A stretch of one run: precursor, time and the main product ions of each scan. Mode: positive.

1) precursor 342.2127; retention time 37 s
ProductMz	342.212	135.102	117.091	89.060
RA	13.1	100.0	6.2	11.9

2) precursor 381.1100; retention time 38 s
ProductMz	335.101	275.081	245.070	237.028	235.021	233.070	221.005	219.019	209.070	199.072	191.059	173.049	165.044	162.022	149.020	147.033	145.061	76.022
RA	100.0	2.0	4.6	2.8	5.1	10.5	12.4	4.4	7.3	4.6	51.9	6.0	5.7	4.5	6.4	9.8	2.4	2.1

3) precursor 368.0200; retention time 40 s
ProductMz	340.020	322.009	255.977	237.987	237.028	219.977	219.018	201.007	195.977	177.967	177.007	161.012	159.956	158.997	143.002	116.986	98.975	88.022
RA	18.4	100.0	13.2	4.3	63.8	10.2	88.3	16.7	66.8	56.7	9.4	18.6	11.7	8.7	14.1	13.4	24.0	21.3

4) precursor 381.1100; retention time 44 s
ProductMz	353.112	335.101	275.081	247.085	245.069	233.070	221.006	219.018	209.069	199.072	191.059	189.044	173.049	165.044	162.021	149.020	147.033	103.006
RA	1.6	100.0	2.5	2.5	1.6	12.2	4.4	5.0	8.7	2.0	48.2	1.7	4.7	2.4	1.4	2.2	11.0	1.8

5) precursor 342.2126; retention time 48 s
ProductMz	342.212	135.102	117.091	89.060
RA	13.5	100.0	5.4	11.5

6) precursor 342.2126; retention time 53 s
ProductMz	342.214	211.949	135.102	117.091	89.060
RA	18.5	1.3	100.0	5.6	13.0

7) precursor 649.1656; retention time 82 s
ProductMz	497.118	483.119	441.107	353.076	335.064	307.069	275.044	243.258	233.033	233.012	219.018	215.022	177.007	158.997	140.183	116.986	107.049	98.975
RA	4.3	12.8	14.9	41.6	31.7	6.6	36.8	3.8	28.9	4.7	26.8	4.8	32.3	100.0	4.4	5.8	35.3	22.8

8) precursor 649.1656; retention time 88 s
ProductMz	497.117	483.116	441.106	353.076	335.065	307.070	275.044	251.044	237.028	233.033	219.018	215.023	177.007	158.997	149.096	116.986	107.049	98.975
RA	3.4	14.0	11.3	43.2	36.2	2.6	38.0	5.1	1.6	22.7	28.7	2.6	42.6	100.0	1.5	8.6	30.3	32.0

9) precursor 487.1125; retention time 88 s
ProductMz	441.106	383.065	295.033	277.023	247.013	239.023	237.028	219.018	201.007	193.002	189.007	178.986	174.991	170.996	160.976	107.049	98.975	84.960
RA	7.6	60.1	57.5	65.3	8.2	8.4	37.0	65.8	11.1	31.4	7.1	7.2	13.8	12.8	6.1	100.0	7.5	7.5

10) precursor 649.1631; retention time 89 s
ProductMz	497.117	483.117	443.100	441.108	353.076	335.064	307.072	275.044	251.045	237.028	233.033	219.018	215.023	177.007	158.997	116.986	107.049	98.975
RA	3.1	11.1	2.5	12.0	40.9	38.0	2.3	37.3	2.3	2.3	25.6	33.3	3.5	39.6	100.0	11.7	33.6	29.8

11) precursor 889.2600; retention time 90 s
ProductMz	487.112	459.081	441.107	383.065	295.033	277.022	237.028	219.018	201.007	193.002	186.849	174.992	170.997	107.049
RA	14.8	6.4	17.3	100.0	33.3	39.4	5.0	30.4	4.3	11.6	3.1	3.7	4.7	25.5

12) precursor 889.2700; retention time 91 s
ProductMz	487.114	459.083	441.106	383.065	295.033	277.023	237.028	219.018	201.006	193.002	143.002	131.101	107.049	84.020
RA	6.2	6.6	15.2	100.0	39.5	42.1	6.5	35.1	4.4	13.7	4.3	2.6	23.6	3.4

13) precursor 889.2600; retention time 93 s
ProductMz	739.762	487.110	459.082	441.107	408.215	383.066	295.033	277.023	237.028	219.018	205.003	193.002	174.991	170.997	107.049	98.112	87.955
RA	3.2	10.2	3.3	16.4	2.9	100.0	34.8	35.9	14.8	19.6	2.9	13.1	6.4	3.3	33.4	2.4	2.2

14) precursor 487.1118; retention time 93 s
ProductMz	441.107	383.065	295.033	277.023	247.011	237.028	219.018	201.007	193.002	189.007	178.987	174.991	170.996	160.976	116.986	107.049	98.975	84.960
RA	7.9	62.2	53.5	58.0	6.8	29.3	54.6	7.7	24.3	5.6	5.7	10.6	9.0	7.0	5.6	100.0	7.0	9.7

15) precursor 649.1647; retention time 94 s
ProductMz	603.161	497.118	483.119	441.107	353.076	335.065	307.069	275.044	261.029	237.028	233.033	219.018	215.023	177.007	158.997	116.986	107.049	98.975
RA	1.6	1.9	11.8	9.0	34.3	32.9	2.3	30.3	2.2	2.8	21.9	27.7	6.2	29.3	100.0	8.8	32.1	25.4

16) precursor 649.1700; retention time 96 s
ProductMz	547.080	514.194	483.117	441.106	434.258	387.235	353.076	335.066	275.043	233.033	219.017	215.024	177.007	158.996	116.986	107.049	106.040	98.975
RA	2.1	2.1	10.3	11.3	2.3	2.5	32.3	28.9	35.4	20.4	26.8	4.0	35.9	100.0	4.9	29.2	2.1	22.2

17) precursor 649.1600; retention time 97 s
ProductMz	518.812	483.121	441.107	369.707	353.076	335.066	310.283	275.044	237.063	233.034	219.018	217.217	202.254	177.007	158.997	107.049	106.122	98.975
RA	5.1	7.9	18.5	4.6	47.0	40.9	5.2	33.9	4.6	22.9	26.8	4.7	5.3	43.8	100.0	33.4	4.7	23.5

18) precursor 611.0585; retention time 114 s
ProductMz	317.023	273.034	196.022	163.036	152.032
RA	78.8	7.2	100.0	9.2	53.1

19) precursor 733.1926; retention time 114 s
ProductMz	635.164	439.158	365.888	333.115	317.024	309.094	254.776	196.021	185.041	171.063	152.032	147.914	107.049
RA	4.0	100.0	3.4	5.7	7.4	8.1	3.0	20.3	11.5	60.4	6.7	3.2	54.2

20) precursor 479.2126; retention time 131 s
ProductMz	479.210	433.141	379.162	378.154	347.168	339.309	244.096	243.088	182.788	155.021	86.866
RA	100.0	0.9	7.1	2.7	10.6	0.6	19.8	4.2	0.6	0.6	0.7

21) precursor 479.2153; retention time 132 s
ProductMz	479.211	433.139	422.973	379.161	378.155	347.168	244.095	243.089	94.971	88.903
RA	100.0	1.8	1.1	11.4	4.7	10.3	26.4	6.1	1.1	1.0

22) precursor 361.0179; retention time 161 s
ProductMz	361.017	315.959	288.018	287.964	272.995	271.987	257.971	88.022
RA	46.6	4.9	13.9	1.7	100.0	16.5	11.7	9.0

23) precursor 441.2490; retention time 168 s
ProductMz	441.248	298.324	285.356	279.157	268.034	263.198	261.184	239.935	203.053	201.038	170.911
RA	100.0	1.9	1.8	9.9	2.1	17.6	8.8	2.0	12.1	17.5	1.7

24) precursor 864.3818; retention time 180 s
ProductMz	864.386	804.360	727.047	685.356	683.338	521.290	351.141	250.725	101.106
RA	28.8	7.3	1.8	100.0	13.6	1.8	15.0	2.0	1.4

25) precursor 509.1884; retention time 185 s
ProductMz	463.186	354.093	349.154	347.181	331.143	237.029	219.019	158.996	98.976
RA	100.0	4.1	46.1	13.4	24.2	6.3	16.7	6.8	6.4

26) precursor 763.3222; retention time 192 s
ProductMz	763.318	717.319	587.024	555.266	537.250	528.115	497.223	415.181	341.089	277.072	239.060	237.028	219.018	215.059	171.019	150.942	128.082	98.976
RA	100.0	79.1	7.0	7.9	13.8	7.0	7.6	7.9	6.0	7.1	6.9	41.7	36.2	7.9	5.7	6.4	6.9	6.8

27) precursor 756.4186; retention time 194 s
ProductMz	672.534	499.306	481.297	463.282	387.216	369.207	251.179	189.128	184.074	183.117	175.112	171.118	165.091	147.118	139.075	133.978	123.080	111.081
RA	3.6	100.0	23.6	3.8	12.1	12.7	3.6	3.8	35.1	3.8	5.1	4.1	4.7	3.7	6.4	3.4	3.7	24.4

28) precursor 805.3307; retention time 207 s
ProductMz	777.343	763.312	759.324	745.311	717.314	699.304	537.251	415.177	399.189	385.115	341.088	237.028	219.018	215.059	213.043	201.007	197.049	98.975
RA	10.4	8.3	59.5	29.1	54.2	13.0	10.2	13.6	8.9	9.0	25.0	84.8	100.0	14.2	14.0	8.0	9.9	11.5

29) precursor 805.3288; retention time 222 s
ProductMz	759.327	745.308	717.316	699.301	676.663	537.253	459.202	441.196	433.193	415.180	399.181	341.090	253.074	239.059	237.028	219.018	215.060	213.044
RA	84.2	54.4	59.7	29.1	7.5	11.0	7.2	12.3	8.3	10.3	8.5	37.3	7.2	9.0	82.9	100.0	20.5	25.5

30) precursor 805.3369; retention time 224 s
ProductMz	759.329	745.311	717.316	699.314	537.251	441.195	433.191	415.178	341.091	241.074	239.061	237.028	219.018	215.059	213.045	201.007	98.975	91.909
RA	79.2	89.0	74.1	38.3	20.5	8.8	7.7	12.0	31.1	8.3	12.1	99.5	100.0	11.6	20.6	7.3	11.2	10.9

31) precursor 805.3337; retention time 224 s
ProductMz	759.330	745.309	717.319	699.308	537.254	459.205	399.184	385.119	367.107	349.096	341.093	237.029	219.018	215.060	213.044	202.832	199.028	98.975
RA	72.1	50.8	67.2	31.2	10.3	9.4	8.3	12.2	7.5	8.5	29.1	91.2	100.0	13.3	7.9	7.0	7.2	7.2

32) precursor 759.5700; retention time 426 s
ProductMz	630.549	602.521	368.173	218.184	185.077	184.073	125.000	95.086	87.099	86.097	81.070
RA	2.0	11.4	1.4	1.3	15.7	100.0	7.0	2.4	1.8	12.6	1.7

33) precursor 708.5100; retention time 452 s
ProductMz	663.454	607.391	579.529	551.329	495.266	439.203	383.141	327.078
RA	47.2	67.3	1.3	62.3	100.0	58.9	34.2	14.7

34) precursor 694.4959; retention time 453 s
ProductMz	679.051	663.456	607.390	551.329	495.266	439.204	383.141	327.079	91.908
RA	2.4	28.8	54.9	39.2	100.0	57.6	41.1	15.7	2.4

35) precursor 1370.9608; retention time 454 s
ProductMz	1155.728	708.501	685.798	663.453	607.390	551.328	495.267	475.079	439.203	383.140	368.652	86.031
RA	4.0	4.9	4.1	99.2	61.7	56.0	100.0	3.9	42.5	23.1	4.1	3.0

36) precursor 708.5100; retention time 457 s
ProductMz	663.454	607.490	607.391	579.531	551.329	495.266	439.203	383.140	327.078	95.086	81.070
RA	40.6	2.1	60.0	2.0	53.0	100.0	47.5	25.7	10.0	1.1	1.1

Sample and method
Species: Cucumis melo
Acquired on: Q Exactive
Study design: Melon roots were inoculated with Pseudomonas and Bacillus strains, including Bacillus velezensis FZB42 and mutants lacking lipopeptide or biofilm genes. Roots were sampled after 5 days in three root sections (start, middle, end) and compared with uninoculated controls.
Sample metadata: time: 5 days; material: root, end section; treatment: Bacillus velezensis FZB42
Title: bacterized roots
